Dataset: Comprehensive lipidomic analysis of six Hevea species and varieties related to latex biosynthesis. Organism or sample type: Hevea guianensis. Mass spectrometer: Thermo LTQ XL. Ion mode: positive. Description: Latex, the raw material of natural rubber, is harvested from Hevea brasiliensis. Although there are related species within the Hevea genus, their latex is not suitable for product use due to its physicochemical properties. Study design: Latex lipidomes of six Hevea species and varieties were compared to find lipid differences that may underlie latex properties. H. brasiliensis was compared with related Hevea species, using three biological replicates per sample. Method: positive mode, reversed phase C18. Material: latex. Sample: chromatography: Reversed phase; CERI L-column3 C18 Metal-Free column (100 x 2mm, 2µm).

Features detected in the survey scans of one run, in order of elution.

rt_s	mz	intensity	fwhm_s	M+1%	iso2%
1844	223.1	4.8e3	43	-	-
1844	281.1	3.7e3	42	-	-
1844	1025.3	3.4e3	32	-	-
1844	219.2	3.3e3	39	-	-
1848	429.1	6.8e3	33	-	-
1848	814.2	4.7e3	40	-	-
1851	359.0	5.9e3	76	-	-
1851	813.2	5.7e3	40	-	-
1851	737.2	5.1e3	35	-	-
1851	1038.5	2.6e3	21	-	-
1855	341.1	7.0e3	14	-	-
1855	497.2	6.6e3	25	-	-
1855	790.4	5.7e3	45	-	-
1855	905.2	5.0e3	40	-	-
1855	225.0	3.0e3	28	-	-
1855	504.2	2.0e3	20	-	-
1860	767.3	6.3e3	42	-	-
1861	721.6	3.3e3	40	-	-
1866	429.1	5.2e3	20	-	-
1866	790.4	4.9e3	20	-	-
1868	768.3	3.2e3	18	-	-
1869	520.2	4.9e3	23	-	-
1869	697.2	3.2e3	9	-	-
1869	299.1	4.2e3	21	-	-
1870	341.1	5.4e3	4	-	-
1873	219.2	5.0e3	9	-	-
1873	281.1	3.3e3	12	-	-
1875	1011.5	4.4e3	10	-	-
1877	210.0	1.5e3	5	-	-
1879	206.1	1.3e3	14	-	-
1880	227.0	6.9e3	29	-	-
1880	221.1	2.2e3	6	-	-
1880	219.2	3.7e3	6	-	-
1882	359.0	5.2e3	34	-	-
1883	790.4	3.2e3	12	-	-
1883	813.2	2.7e3	4	-	-
1884	519.2	6.9e3	13	-	-
1884	767.3	4.3e3	17	55	-
1884	299.1	4.0e3	24	-	-
1884	503.1	2.5e3	6	-	-
